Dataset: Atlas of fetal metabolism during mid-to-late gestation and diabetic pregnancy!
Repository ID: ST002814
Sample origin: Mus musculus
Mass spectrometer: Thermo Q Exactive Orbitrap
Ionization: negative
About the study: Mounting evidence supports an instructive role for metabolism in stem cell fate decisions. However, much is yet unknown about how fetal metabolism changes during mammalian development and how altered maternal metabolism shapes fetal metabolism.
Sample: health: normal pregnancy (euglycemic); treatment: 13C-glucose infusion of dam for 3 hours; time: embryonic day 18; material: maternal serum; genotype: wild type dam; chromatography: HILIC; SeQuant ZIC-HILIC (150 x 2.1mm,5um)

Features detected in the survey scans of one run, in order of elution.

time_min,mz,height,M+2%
8.56,210.027,1.4e5,-
8.56,545.173,9.8e4,-
8.56,120.011,9.0e4,-
8.56,563.184,8.8e4,-
8.56,483.108,7.9e4,-
8.56,191.089,7.2e4,-
8.56,147.075,7.1e4,-
8.56,175.023,6.4e4,-
8.56,258.037,5.9e4,-
8.56,229.092,5.4e4,-
8.56,426.020,5.4e4,-
8.56,191.025,5.1e4,-
8.56,668.051,4.1e4,-
8.56,184.932,3.5e4,-
8.56,184.071,2.6e4,-
8.56,209.109,2.6e4,-
8.61,185.075,2.9e5,-
8.61,245.011,2.7e5,-
8.61,352.145,1.1e5,-
8.61,253.049,9.8e4,-
8.61,260.992,8.8e4,-
8.61,298.022,7.9e4,-
8.61,163.023,6.9e4,-
8.61,851.091,6.4e4,-
8.61,147.049,6.3e4,-
8.61,191.049,5.8e4,-
8.61,190.991,5.8e4,-
8.61,147.010,5.7e4,-
8.61,335.137,5.4e4,-
8.61,316.033,5.1e4,-
8.61,501.119,3.6e4,-
8.61,123.047,2.9e4,-
8.66,670.055,2.0e5,-
8.66,505.037,1.8e5,-
8.66,683.184,1.3e5,-
8.66,681.046,1.1e5,-
8.66,246.952,1.0e5,-
8.66,743.047,9.3e4,-
8.66,835.074,8.5e4,-
8.66,233.077,7.2e4,-
8.66,167.064,6.7e4,-
8.66,251.003,6.0e4,-
8.66,233.153,5.3e4,-
8.66,513.021,5.1e4,-
8.66,184.987,3.5e4,-
8.66,94.991,3.5e4,-
8.66,259.012,3.4e4,-
8.66,157.085,3.3e4,-
8.71,398.128,1.5e5,-
8.71,307.150,1.3e5,-
8.71,989.604,1.2e5,-
8.71,313.169,1.1e5,-
8.71,91.029,3.6e4,-
8.76,160.023,5.2e5,-
8.76,824.084,4.8e5,-
8.76,164.016,3.5e5,-
8.76,981.112,9.8e4,-
8.76,369.059,8.7e4,-
8.76,116.034,6.1e4,-
8.76,125.984,5.2e4,-
8.81,140.010,5.2e5,-
8.81,261.071,1.8e5,-
8.81,470.047,1.8e5,-
8.81,102.026,1.7e5,-
8.81,148.023,1.1e5,-
8.81,475.050,9.4e4,-
8.81,103.029,5.7e4,-
8.86,163.994,3.5e5,-
8.86,90.970,3.4e5,-
8.86,662.068,1.5e5,-
8.86,140.001,1.0e5,-
8.86,212.004,8.7e4,-
8.91,291.142,4.7e5,-
8.91,329.067,3.5e5,-
8.91,96.957,2.1e5,-
8.91,873.071,1.7e5,-
8.91,330.192,1.6e5,-
8.91,88.038,1.5e5,-
8.91,183.991,1.4e5,-
8.91,123.042,1.3e5,-
8.91,344.997,1.1e5,-
8.91,187.071,1.0e5,-
8.96,166.508,4.4e5,-
8.96,290.955,4.3e5,-
8.96,328.991,3.5e5,-
8.96,290.945,3.5e5,-
8.96,103.002,3.0e5,-
8.96,96.993,2.7e5,-
8.96,291.050,2.2e5,-
8.96,71.455,2.0e5,-
8.96,84.117,1.8e5,-
8.96,426.911,1.8e5,-
8.96,200.994,1.3e5,-
8.96,164.567,1.3e5,-
8.96,164.533,1.3e5,-
8.96,283.019,1.2e5,-
8.96,664.061,1.2e5,-
8.96,183.028,1.1e5,-
8.96,152.926,1.1e5,-
8.96,122.905,9.1e4,-
8.96,134.959,7.4e4,-
9.01,855.018,5.3e5,-
9.01,592.023,5.2e5,-
9.01,329.531,5.1e5,-
9.01,169.975,4.7e5,-
9.01,164.039,4.7e5,-
9.01,328.997,4.7e5,-
9.01,164.023,4.5e5,-
9.01,329.074,4.1e5,-
9.01,163.999,3.9e5,-
9.01,72.771,3.9e5,-
9.01,509.004,3.8e5,-
9.01,496.043,3.7e5,-
9.01,622.958,2.7e5,-
9.01,284.031,2.7e5,-
9.01,140.916,2.6e5,-
9.01,247.092,2.4e5,-
9.01,98.972,2.4e5,-
9.01,273.072,2.2e5,-
9.01,761.035,1.9e5,-
9.01,865.082,1.7e5,-
9.01,272.032,1.5e5,-
9.01,839.040,1.5e5,-
9.01,77.296,8.1e4,-
9.01,129.090,7.9e4,-
9.01,106.752,6.6e4,-
9.06,291.218,5.2e5,-
9.06,725.058,4.9e5,-
9.06,80.120,4.6e5,-
9.06,509.091,4.1e5,-
9.06,96.943,3.1e5,-
9.06,96.978,3.1e5,-
9.06,378.017,3.0e5,-
9.06,497.042,2.7e5,-
9.06,384.987,2.5e5,-
9.06,291.109,2.3e5,-
9.06,244.000,2.3e5,-
9.06,311.018,2.0e5,-
9.06,697.012,2.0e5,-
9.06,448.987,1.8e5,-
9.06,749.053,1.8e5,-
9.06,164.536,1.8e5,-
9.06,248.017,1.2e5,-
9.06,73.342,1.1e5,-
9.06,269.009,1.1e5,-
9.06,80.231,1.1e5,-
9.06,228.989,9.2e4,-
9.06,86.022,7.7e4,-
9.06,71.566,7.5e4,-
9.11,700.065,5.4e5,-
9.11,73.231,5.4e5,-
9.11,164.001,4.6e5,-
9.11,329.061,4.5e5,-
9.11,354.992,4.5e5,69
9.11,164.020,3.8e5,-
9.11,137.026,3.1e5,-
9.11,291.017,3.0e5,-
9.11,313.201,3.0e5,-
9.11,133.054,2.6e5,-
9.11,156.014,2.3e5,-
9.11,156.027,2.0e5,-
9.11,71.012,1.6e5,-
9.11,692.577,1.5e5,-
9.11,545.032,1.5e5,-
9.11,683.032,1.4e5,-
9.11,125.985,1.4e5,-
9.11,177.991,1.4e5,-
9.11,80.118,1.4e5,-
9.11,73.229,1.3e5,-
9.11,96.942,1.0e5,-
9.11,163.023,9.7e4,-
9.11,141.980,9.4e4,-
9.11,292.217,9.4e4,-
9.11,216.989,7.0e4,-
9.11,82.508,6.8e4,-
9.11,129.054,5.9e4,-
9.11,80.230,5.7e4,-
9.16,663.058,4.5e5,-
9.16,116.005,4.4e5,-
9.16,463.050,3.3e5,-
9.16,369.008,2.4e5,-
9.16,164.028,2.3e5,-
9.16,176.992,2.2e5,-
9.16,117.009,1.6e5,-
9.16,118.012,1.3e5,-
9.16,621.118,1.2e5,-
9.16,258.990,1.1e5,-
9.16,182.897,9.6e4,-
9.21,145.036,4.8e5,-
9.21,71.455,4.2e5,-
9.21,156.044,3.6e5,-
9.21,155.969,3.5e5,-
9.21,132.972,2.9e5,-
9.21,816.094,2.7e5,-
9.21,236.987,2.4e5,-
9.21,329.084,2.3e5,-
9.21,647.081,2.1e5,-
9.21,173.994,1.5e5,-
9.21,495.550,1.4e5,-
9.21,91.242,1.2e5,-
